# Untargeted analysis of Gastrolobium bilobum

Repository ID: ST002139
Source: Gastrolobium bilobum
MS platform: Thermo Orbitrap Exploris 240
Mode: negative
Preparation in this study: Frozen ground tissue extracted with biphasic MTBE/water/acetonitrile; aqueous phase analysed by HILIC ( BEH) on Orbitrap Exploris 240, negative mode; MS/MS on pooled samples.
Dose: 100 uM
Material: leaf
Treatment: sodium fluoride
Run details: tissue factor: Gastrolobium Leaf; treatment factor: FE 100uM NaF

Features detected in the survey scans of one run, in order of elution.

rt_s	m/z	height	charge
89	111.009	2.0e5	-
89	222.935	1.8e5	-
89	251.021	1.6e5	-
89	85.029	1.0e5	-
89	215.039	8.5e4	-
89	144.992	8.5e4	-
89	205.932	7.9e4	-
89	240.065	6.1e4	-
89	197.029	6.0e4	-
89	168.981	5.7e4	-
89	176.901	5.6e4	-
89	99.009	5.0e5	1
89	165.023	1.4e5	-
89	100.905	5.3e4	-
90	204.088	4.9e5	1
90	237.025	4.8e5	-
90	261.000	1.8e5	-
90	423.143	1.2e5	1
90	263.938	8.7e4	-
90	450.162	3.4e5	1
90	267.083	1.4e5	-
90	174.903	7.0e4	-
90	373.117	9.0e4	-
90	94.981	6.3e5	-
90	123.902	1.3e5	-
90	421.137	1.2e5	-
90	132.058	1.0e5	-
90	125.900	6.3e4	-
90	98.907	1.2e5	-
90	130.051	1.1e5	-
90	324.085	6.3e4	-
90	142.897	6.0e4	-
91	235.082	1.7e5	-
91	719.150	1.6e5	-
91	96.977	7.5e4	-
91	230.103	7.4e4	-
91	287.008	6.4e5	1
91	120.032	1.7e5	-
91	390.108	1.4e5	-
91	166.051	1.2e5	-
91	68.996	1.1e5	-
91	483.154	7.8e4	-
91	322.078	5.8e4	-
91	184.062	4.3e5	1
91	376.089	8.0e4	-
91	363.089	5.5e4	-
91	629.128	1.5e5	1
91	656.147	1.5e5	1
91	449.203	1.1e5	-
91	161.046	6.3e4	-
91	240.911	5.4e4	-
91	93.008	4.8e5	-
91	188.035	4.0e5	1
91	413.218	2.5e5	1
91	221.067	1.7e5	-
91	459.223	1.1e5	-
91	66.010	7.8e4	-
91	267.072	6.9e4	-
92	75.009	1.3e5	-
92	370.099	1.2e5	-
92	201.035	6.1e4	-
92	82.972	5.8e4	-
92	181.018	4.0e5	-
92	199.038	1.8e5	-
92	252.051	1.5e5	-
92	231.947	7.5e4	-
92	178.815	5.5e4	-
92	257.043	2.5e5	-
92	259.040	8.8e4	-
92	192.034	5.4e4	-
92	323.088	1.4e5	-
92	209.067	1.3e5	-
92	351.120	9.6e4	-
92	217.098	6.4e4	-
92	418.099	1.4e5	-
92	391.080	1.4e5	-
92	363.029	1.3e5	-
92	325.078	8.7e4	-
92	407.110	7.6e4	-
92	335.060	6.9e4	-
92	431.016	6.6e4	-
92	247.072	3.2e5	-
92	284.062	2.9e5	-
92	401.109	1.5e5	-
92	189.034	1.1e5	-
93	68.996	1.3e5	-
93	326.830	6.7e4	-
93	140.986	5.6e4	-
93	551.140	5.4e4	-
93	340.838	1.4e5	-
93	174.865	6.1e4	-
93	173.004	5.6e4	-
93	245.984	1.5e5	-
93	370.114	7.0e4	-
93	388.089	1.9e5	-
93	361.070	1.8e5	-
93	197.890	1.6e5	-
93	371.098	1.4e5	-
93	182.897	1.1e5	-
93	137.987	7.1e4	-
93	199.887	6.7e4	-
93	363.067	6.2e4	-
93	138.860	2.1e5	-
93	252.018	1.8e5	-
93	216.877	1.4e5	-
93	243.171	9.6e4	-
93	331.932	7.0e4	-
93	182.999	5.9e4	-
93	386.841	2.5e5	-
93	146.966	2.5e5	-
93	155.874	2.2e5	-
93	157.872	1.4e5	-
93	143.865	9.6e4	-
93	232.764	8.5e4	-
93	277.156	7.9e4	-
93	230.766	5.7e4	-
93	159.879	5.6e4	-
93	228.088	5.5e4	-
94	185.866	2.3e5	-
94	128.878	9.6e4	-
94	187.019	6.4e4	-
94	197.852	6.1e4	-
94	325.184	5.5e4	-
94	214.880	3.7e5	-
94	120.032	1.9e5	-
94	244.083	6.9e4	-
94	129.019	4.8e5	1
94	271.921	5.5e4	-
94	172.958	5.4e4	-
94	336.859	1.3e5	-
94	267.073	3.5e5	1
94	469.112	1.2e5	-
94	337.843	8.4e4	-
94	479.141	8.2e4	-
94	194.989	6.5e4	-
94	388.842	5.9e4	-
94	376.813	1.0e5	-
94	496.131	8.3e4	-
94	335.061	5.7e4	-
94	191.932	6.6e4	-
94	451.218	5.7e4	-
95	136.910	1.1e5	-
95	240.871	7.4e4	-
95	472.834	5.7e4	-
95	207.919	8.2e4	-
95	229.874	7.3e4	-
95	161.009	1.1e5	-
95	431.120	1.0e5	-
95	509.224	6.3e4	-
95	188.861	1.2e5	-
95	287.002	7.5e4	-
95	448.110	5.7e4	-
95	339.838	5.3e5	-
95	341.835	1.9e5	1
95	273.075	1.7e5	-
95	238.858	5.3e4	-
95	93.008	5.4e5	-
95	68.996	1.6e5	-
95	147.066	1.4e5	-
95	389.182	1.1e5	-
95	192.053	8.3e4	-
95	150.042	6.9e4	-
95	300.094	6.3e4	-
95	563.162	5.9e4	-
95	141.868	1.3e5	-
95	141.936	6.2e4	-
96	438.126	8.3e4	-
96	168.989	8.1e4	-
96	234.832	8.8e4	-
96	230.998	7.0e4	-
96	421.135	6.3e4	-
96	89.024	5.8e5	-
96	293.049	1.3e5	-
96	216.036	6.9e4	-
96	194.924	5.9e4	-
96	258.916	2.5e5	-
96	378.141	6.9e4	-
96	242.052	3.0e5	-
96	249.942	1.4e5	-
96	408.823	7.4e4	-
96	228.088	7.1e4	-
96	234.761	6.1e4	-
96	190.888	5.9e4	-
96	335.891	1.8e5	-
96	266.090	1.4e5	-
96	283.010	1.3e5	-
96	351.079	1.1e5	-
96	324.060	1.0e5	-
96	191.056	8.8e4	-
96	334.089	7.1e4	-
96	153.031	5.4e4	-
96	358.099	1.2e5	-
96	170.997	7.8e4	-
96	242.016	6.8e4	-
96	174.956	5.4e4	-
97	214.057	1.7e5	-
97	142.982	1.1e5	-
97	157.931	8.1e4	-
97	341.109	7.1e4	-
97	189.035	3.2e5	-
